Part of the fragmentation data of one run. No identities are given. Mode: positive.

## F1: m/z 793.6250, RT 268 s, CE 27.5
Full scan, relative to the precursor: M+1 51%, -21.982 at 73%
strong (>30%): 62.9697 81.0189 91.9486 91.9546 250.1784

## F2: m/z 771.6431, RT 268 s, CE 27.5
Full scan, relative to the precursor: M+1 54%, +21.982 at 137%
strong (>30%): 91.9529 618.5888 640.4553
medium (5-30%): 123.9009 611.9153

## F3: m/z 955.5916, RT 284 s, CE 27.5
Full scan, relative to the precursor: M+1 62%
strong (>30%): 955.5923
medium (5-30%): 91.9518 106.1775
weak (<5%): 76.5877 106.1709 117.3023 132.8004 143.5568 146.3550 149.3030 303.5808 621.7063

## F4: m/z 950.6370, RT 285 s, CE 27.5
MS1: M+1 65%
strong (>30%): 259.1697
medium (5-30%): 91.9493 208.9428 564.2988
weak (<5%): 527.7835

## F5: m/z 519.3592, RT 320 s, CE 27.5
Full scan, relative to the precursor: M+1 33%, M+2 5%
strong (>30%): 347.1783
medium (5-30%): 91.9482 91.9537 121.9564 192.7984 291.1161 403.2416 493.7594

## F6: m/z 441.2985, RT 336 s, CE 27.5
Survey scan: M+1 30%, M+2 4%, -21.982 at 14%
strong (>30%): 441.2979
medium (5-30%): 55.9510 91.9504 116.1558 171.9698 179.8953 246.2186 259.8655 315.1573 386.4422

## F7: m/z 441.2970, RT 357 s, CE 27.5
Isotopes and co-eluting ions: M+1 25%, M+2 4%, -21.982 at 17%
strong (>30%): 441.2987
medium (5-30%): 91.9531 96.0002 315.1596

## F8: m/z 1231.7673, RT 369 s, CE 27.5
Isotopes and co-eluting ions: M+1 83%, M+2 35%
strong (>30%): 91.9517 1231.7682
medium (5-30%): 318.6830 332.6716 365.1534 806.8663 956.1028

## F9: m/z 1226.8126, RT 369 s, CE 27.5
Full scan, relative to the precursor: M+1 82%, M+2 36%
strong (>30%): 259.1700
medium (5-30%): 91.9482 91.9547 203.1074
weak (<5%): 101.9377 182.9188 219.1751 434.6631 535.2015 644.4741 1147.7406

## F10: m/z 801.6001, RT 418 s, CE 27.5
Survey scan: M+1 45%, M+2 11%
strong (>30%): 184.0739
medium (5-30%): 59.0731 91.9510 222.0895
weak (<5%): 58.0654 86.0965 132.0530 250.8152 341.1256 354.1326 536.3362 644.1086

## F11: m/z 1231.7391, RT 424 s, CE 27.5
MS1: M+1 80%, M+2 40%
strong (>30%): 1231.7513
medium (5-30%): 91.9521 136.8617 467.5316 533.2269 1034.4957

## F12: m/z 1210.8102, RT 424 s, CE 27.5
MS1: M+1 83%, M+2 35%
strong (>30%): 259.1700
medium (5-30%): 203.1077
weak (<5%): 91.9543 219.1750 259.1416 415.1768

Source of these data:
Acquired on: Thermo Q Exactive Orbitrap
Sample: run type: blank
Study: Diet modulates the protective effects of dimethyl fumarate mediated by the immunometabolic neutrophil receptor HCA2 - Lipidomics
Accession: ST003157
